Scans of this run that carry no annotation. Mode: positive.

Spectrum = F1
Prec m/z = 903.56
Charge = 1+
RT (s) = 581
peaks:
[625.2654 13]
[575.1865 11]
[566.2523 13]
[565.2482 39]
[564.2331 11]
[548.1955 22]
[547.1951 100]
[538.2576 32]
[537.2528 33]
[531.2321 10]
[521.2581 12]
[519.2037 11]
[503.2481 23]
[501.1879 17]
END

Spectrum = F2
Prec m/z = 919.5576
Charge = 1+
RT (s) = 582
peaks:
[641.2599 7]
[623.2504 24]
[592.2239 7]
[591.2232 27]
[581.2384 13]
[564.2319 25]
[563.2291 100]
[553.2459 7]
[547.2338 21]
[538.2568 8]
[537.2512 11]
[535.2338 20]
[518.2343 7]
[517.2234 17]
END

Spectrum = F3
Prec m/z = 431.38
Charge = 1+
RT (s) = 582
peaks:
[431.3836 5]
[206.1255 5]
[205.1223 10]
[191.1064 5]
[177.0910 6]
[167.0702 8]
[166.0943 33]
[165.0909 100]
[164.0832 36]
[163.1117 5]
[85.1016 5]
[71.0861 8]
[69.0705 4]
[57.0706 11]
END

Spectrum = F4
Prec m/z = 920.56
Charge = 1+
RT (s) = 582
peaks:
[623.2499 20]
[592.2252 17]
[591.2224 27]
[565.2405 17]
[564.2319 66]
[563.2290 100]
[556.2307 21]
[547.2341 22]
[538.2570 21]
[537.2506 19]
[536.2393 14]
[535.2333 22]
[521.2141 18]
[517.2235 18]
END

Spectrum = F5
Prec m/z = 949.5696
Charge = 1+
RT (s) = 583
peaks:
[671.2825 15]
[670.2931 22]
[653.2599 28]
[621.2346 36]
[611.2526 19]
[610.2749 23]
[609.2572 15]
[594.2419 22]
[593.2393 100]
[565.2439 23]
[561.2130 32]
[547.2360 14]
[533.2181 34]
[505.2246 17]
END

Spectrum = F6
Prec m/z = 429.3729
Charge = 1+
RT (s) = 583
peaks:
[219.1382 5]
[205.1222 12]
[191.1066 13]
[177.0909 12]
[166.0941 6]
[165.0910 100]
[164.0831 11]
[163.1116 15]
[149.0961 10]
[95.0859 6]
[85.1016 7]
[81.0704 5]
[71.0861 14]
[57.0706 16]
END

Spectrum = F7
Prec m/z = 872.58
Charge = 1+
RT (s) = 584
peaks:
[595.2828 8]
[594.2792 57]
[593.2753 100]
[592.2681 26]
[535.2599 6]
[534.2579 51]
[533.2549 91]
[520.2455 4]
[519.2395 5]
[492.2498 4]
[461.2303 7]
[460.2234 11]
[459.2172 13]
[81.0703 4]
END

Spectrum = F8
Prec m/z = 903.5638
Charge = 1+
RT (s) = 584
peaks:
[609.2723 15]
[591.2601 38]
[565.2463 28]
[559.2335 50]
[549.2493 21]
[547.2375 35]
[538.2574 18]
[537.2512 26]
[532.2413 26]
[531.2395 100]
[519.2406 16]
[515.2445 23]
[503.2449 31]
[485.2328 18]
END

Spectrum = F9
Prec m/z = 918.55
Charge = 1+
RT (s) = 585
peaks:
[590.2077 18]
[589.2037 29]
[563.2272 40]
[562.2153 60]
[561.2119 100]
[546.2220 22]
[545.2180 37]
[538.2572 24]
[537.2501 33]
[533.2153 22]
[529.2241 16]
[517.2252 20]
[515.2066 27]
[487.2112 24]
END

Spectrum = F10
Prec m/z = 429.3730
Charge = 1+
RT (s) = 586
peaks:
[205.1222 13]
[191.1066 11]
[177.0908 12]
[175.1118 5]
[166.0942 7]
[165.0909 100]
[164.0831 14]
[163.1116 13]
[149.0961 10]
[95.0858 6]
[85.1017 7]
[71.0861 12]
[69.0704 5]
[57.0706 15]
END

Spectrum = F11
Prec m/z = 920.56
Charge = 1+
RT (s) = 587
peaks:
[623.2457 26]
[591.2500 31]
[564.2292 48]
[563.2234 100]
[562.2158 52]
[559.2343 28]
[547.2302 35]
[546.2205 23]
[535.2316 35]
[532.2464 23]
[531.2419 40]
[519.2386 23]
[518.2324 34]
[517.2191 28]
END

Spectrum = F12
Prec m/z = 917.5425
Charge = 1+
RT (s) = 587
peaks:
[621.2348 14]
[590.2090 7]
[589.2079 30]
[579.2218 5]
[571.1973 8]
[562.2166 22]
[561.2134 100]
[546.2224 6]
[545.2188 27]
[543.2031 6]
[534.2230 6]
[533.2187 19]
[515.2076 25]
[489.1898 5]
END

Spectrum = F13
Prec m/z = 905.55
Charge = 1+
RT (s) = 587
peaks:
[609.2350 21]
[608.2565 8]
[577.2084 27]
[576.2328 10]
[567.2234 11]
[550.2156 23]
[549.2133 100]
[548.2399 21]
[547.2363 12]
[533.2178 22]
[532.2458 10]
[521.2177 17]
[520.2472 8]
[503.2047 18]
END

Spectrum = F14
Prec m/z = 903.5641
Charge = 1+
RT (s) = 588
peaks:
[625.2659 15]
[607.2562 33]
[576.2328 11]
[575.2296 49]
[565.2462 34]
[548.2394 26]
[547.2355 100]
[538.2574 11]
[537.2527 18]
[532.2451 12]
[531.2399 49]
[519.2411 34]
[503.2497 12]
[501.2290 27]
END

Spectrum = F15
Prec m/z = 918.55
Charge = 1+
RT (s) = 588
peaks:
[641.2607 18]
[623.2492 19]
[590.2105 21]
[589.2074 29]
[581.2388 16]
[563.2272 51]
[562.2163 63]
[561.2134 100]
[546.2217 17]
[545.2184 32]
[535.2339 22]
[533.2180 24]
[516.2140 16]
[515.2068 29]
END

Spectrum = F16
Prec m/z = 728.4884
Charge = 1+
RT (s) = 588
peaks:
[643.4183 7]
[642.4155 26]
[390.1333 4]
[378.1342 11]
[377.1236 7]
[376.1180 29]
[364.1176 7]
[229.0728 6]
[228.0654 17]
[216.0655 10]
[205.0689 7]
[204.0655 100]
[175.0752 8]
[69.0705 5]
END

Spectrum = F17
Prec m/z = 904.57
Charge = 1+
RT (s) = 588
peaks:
[609.2346 22]
[607.2556 13]
[577.2084 28]
[576.2337 12]
[575.2301 17]
[565.2471 15]
[549.2131 100]
[548.2385 24]
[547.2350 36]
[533.2165 21]
[531.2429 18]
[521.2159 15]
[519.2429 14]
[503.2008 17]
END

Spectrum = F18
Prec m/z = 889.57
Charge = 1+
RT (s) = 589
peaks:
[610.2740 88]
[609.2703 48]
[592.2637 63]
[560.2374 62]
[551.2578 47]
[550.2535 100]
[549.2487 61]
[533.2465 36]
[532.2427 100]
[531.2392 57]
[522.2637 37]
[516.2479 37]
[504.2484 81]
[503.2441 51]
END

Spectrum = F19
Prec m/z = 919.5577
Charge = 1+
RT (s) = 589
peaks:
[641.2612 38]
[623.2503 42]
[608.2614 16]
[607.2578 17]
[591.2224 35]
[582.2451 18]
[581.2391 43]
[564.2314 21]
[563.2288 100]
[562.2160 28]
[553.2476 20]
[547.2336 29]
[535.2340 49]
[517.2256 16]
END

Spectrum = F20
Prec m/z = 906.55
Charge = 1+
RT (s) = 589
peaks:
[610.2372 11]
[609.2346 21]
[578.2117 14]
[577.2080 26]
[567.2239 12]
[551.2207 8]
[550.2166 54]
[549.2135 100]
[534.2216 11]
[533.2184 22]
[522.2233 10]
[521.2185 20]
[504.2087 7]
[503.2077 18]
END

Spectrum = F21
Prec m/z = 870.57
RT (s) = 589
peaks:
[593.2761 100]
[592.2684 35]
[533.2551 99]
[519.2390 7]
[460.2250 6]
[459.2177 14]
END

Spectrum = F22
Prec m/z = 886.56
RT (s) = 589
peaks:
[609.2710 85]
[608.2626 17]
[591.2607 64]
[559.2343 58]
[550.2573 21]
[549.2502 93]
[548.2411 28]
[547.2339 19]
[531.2397 100]
[521.2599 37]
[515.2449 32]
[503.2451 82]
[485.2341 19]
[475.2121 30]
END

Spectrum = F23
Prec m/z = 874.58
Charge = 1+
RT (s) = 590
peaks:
[596.2853 25]
[595.2822 97]
[594.2784 100]
[593.2736 39]
[592.2678 5]
[536.2646 19]
[535.2615 83]
[534.2583 87]
[533.2549 29]
[521.2476 5]
[520.2422 5]
[462.2331 8]
[461.2267 13]
[460.2221 13]
END

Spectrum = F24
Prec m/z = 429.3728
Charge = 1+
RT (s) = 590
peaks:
[219.1382 5]
[205.1225 13]
[191.1067 11]
[177.0910 13]
[166.0943 5]
[165.0910 100]
[164.0832 11]
[163.1118 15]
[149.0962 8]
[95.0859 5]
[85.1016 7]
[81.0704 5]
[71.0862 13]
[57.0706 16]
END

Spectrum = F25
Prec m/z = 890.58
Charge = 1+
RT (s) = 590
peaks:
[611.2772 88]
[610.2736 81]
[593.2663 59]
[592.2638 51]
[561.2404 56]
[560.2376 54]
[551.2568 100]
[550.2530 94]
[549.2481 46]
[533.2457 95]
[532.2429 95]
[522.2620 41]
[505.2522 73]
[504.2482 90]
END

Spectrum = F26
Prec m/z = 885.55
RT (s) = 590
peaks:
[608.2627 29]
[607.2552 41]
[593.2772 33]
[579.2635 19]
[549.2503 43]
[548.2393 26]
[547.2342 100]
[535.2294 13]
[533.2572 35]
[531.2401 17]
[521.2603 14]
[503.2458 61]
[501.2302 18]
[475.2107 21]
END

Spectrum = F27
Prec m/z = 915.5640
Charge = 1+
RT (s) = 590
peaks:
[637.2654 36]
[610.2722 17]
[609.2707 80]
[608.2634 34]
[592.2657 28]
[591.2604 59]
[578.2484 20]
[577.2449 100]
[550.2545 22]
[549.2502 100]
[535.2349 16]
[532.2440 31]
[531.2396 93]
[503.2480 17]
END

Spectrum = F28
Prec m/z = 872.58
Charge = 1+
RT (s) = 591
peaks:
[595.2814 8]
[594.2783 57]
[593.2747 100]
[592.2678 26]
[535.2609 7]
[534.2576 52]
[533.2545 90]
[520.2428 4]
[519.2381 5]
[461.2303 5]
[460.2224 10]
[459.2172 11]
END

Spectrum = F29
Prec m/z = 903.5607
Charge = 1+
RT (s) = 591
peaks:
[625.2634 38]
[607.2560 50]
[592.2659 86]
[591.2612 70]
[566.2476 39]
[565.2443 86]
[547.2339 73]
[537.2528 76]
[533.2584 55]
[531.2401 94]
[520.2448 49]
[519.2401 100]
[503.2486 40]
[459.2177 48]
END

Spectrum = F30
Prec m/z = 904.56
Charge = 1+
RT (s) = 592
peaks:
[593.2660 59]
[592.2656 100]
[591.2601 57]
[566.2486 59]
[565.2435 75]
[549.2239 53]
[547.2330 63]
[537.2516 72]
[533.2576 70]
[532.2438 59]
[531.2394 100]
[520.2446 68]
[519.2404 92]
[459.2177 56]
END

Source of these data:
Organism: Euphorbiaceae
MS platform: Q-Exactive Plus
Preparation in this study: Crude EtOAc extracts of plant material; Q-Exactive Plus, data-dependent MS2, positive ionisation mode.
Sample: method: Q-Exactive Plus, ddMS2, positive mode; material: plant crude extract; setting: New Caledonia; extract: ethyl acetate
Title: New Caledonian Euphorbiaceae part1
